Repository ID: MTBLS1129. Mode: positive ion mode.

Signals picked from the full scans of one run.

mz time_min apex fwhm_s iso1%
403.282 7.15 2.7e4 3 24
487.237 7.15 5.7e3 3 -
413.221 7.15 2.6e4 3 17
311.257 7.15 2.0e4 3 19
237.219 7.15 1.5e4 3 17
184.111 7.15 1.4e4 3 25
329.269 7.15 1.4e4 3 24
221.120 7.15 8.7e3 3 28
219.210 7.15 5.5e3 3 -
665.461 7.15 4.9e3 10 -
294.670 7.16 9.8e3 4 35
351.251 7.16 6.8e3 3 16
767.552 7.18 3.2e4 3 48
399.769 7.18 1.0e4 10 -
371.766 7.18 4.8e3 55 -
526.314 7.19 6.2e4 9 20
548.294 7.19 1.3e4 11 24
564.261 7.19 7.6e3 8 -
282.635 7.19 7.4e3 3 -
341.178 7.20 6.4e4 3 17
409.164 7.20 4.7e3 3 -
572.368 7.21 1.8e4 8 24
359.150 7.21 1.7e4 3 22
285.221 7.21 1.4e4 3 19
325.201 7.21 8.4e3 3 32
267.210 7.21 4.9e3 3 -
808.579 7.21 4.1e4 6 40
780.549 7.21 2.8e4 6 36
867.542 7.21 1.6e4 6 39
754.534 7.21 7.5e3 6 -
422.728 7.21 5.0e3 3 31
806.562 7.22 8.8e3 7 34
798.536 7.22 8.4e3 6 -
567.270 7.22 6.4e3 5 -
735.415 7.22 3.5e4 3 36
504.778 7.22 5.2e3 3 31
485.301 7.23 9.3e4 3 44
445.269 7.23 3.3e4 3 21
969.593 7.23 3.0e4 3 42
312.326 7.23 2.3e4 3 19
448.318 7.23 2.1e4 3 -
931.647 7.23 1.9e4 3 41
253.652 7.23 1.2e4 3 -
450.331 7.23 9.9e3 4 21
502.260 7.23 9.3e3 4 20
261.646 7.23 7.8e3 4 24
987.565 7.23 7.2e3 3 46
478.326 7.23 6.7e3 24 -
737.434 7.23 5.9e3 3 33
975.607 7.23 4.9e3 3 43
294.315 7.24 8.8e4 3 17
466.829 7.24 7.5e4 3 -
461.234 7.24 5.2e4 4 18
488.538 7.24 2.3e4 3 -
337.273 7.24 1.9e4 3 20
484.250 7.24 1.8e4 4 -
467.938 7.24 1.6e4 3 -
392.291 7.24 1.4e4 3 20
263.237 7.24 1.3e4 3 19
429.780 7.24 1.2e4 3 50
477.314 7.24 1.2e4 3 42
534.304 7.24 9.9e3 5 34
466.942 7.24 9.7e3 2 -
355.283 7.24 7.0e3 3 -
953.619 7.24 7.0e3 3 58
265.166 7.24 6.7e3 4 40
245.227 7.24 6.6e3 3 -
282.143 7.24 6.2e3 2 -
513.262 7.24 6.0e3 3 56
282.638 7.24 5.3e3 3 -
423.286 7.24 5.0e3 3 -
522.247 7.24 3.3e4 4 25
463.255 7.24 4.7e3 3 -
530.357 7.25 3.4e4 3 22
532.379 7.26 7.0e4 5 20
379.282 7.26 9.7e3 3 22
388.393 7.26 9.5e3 3 26
401.265 7.26 6.4e3 3 26
274.673 7.26 5.2e3 4 33
485.113 7.27 9.7e3 3 -
104.107 7.27 8.9e3 4 -
374.302 7.27 7.2e3 4 25
197.172 7.28 1.3e4 60 -
279.233 7.29 9.0e4 3 17
317.178 7.29 2.9e4 3 17
456.404 7.29 2.0e4 3 24
335.150 7.29 1.7e4 2 20
261.219 7.29 6.2e3 2 -
301.202 7.29 5.8e3 3 -
751.408 7.31 5.8e3 3 -
514.327 7.32 1.4e4 3 21
577.412 7.33 1.4e4 72 -
197.120 7.33 7.5e4 3 20
355.284 7.33 5.4e4 3 22
374.258 7.33 3.9e4 2 45
319.195 7.33 2.1e4 3 17
423.259 7.33 1.5e4 3 31
456.226 7.33 1.3e4 3 18
189.130 7.33 1.1e4 3 34
206.106 7.33 8.6e3 3 25
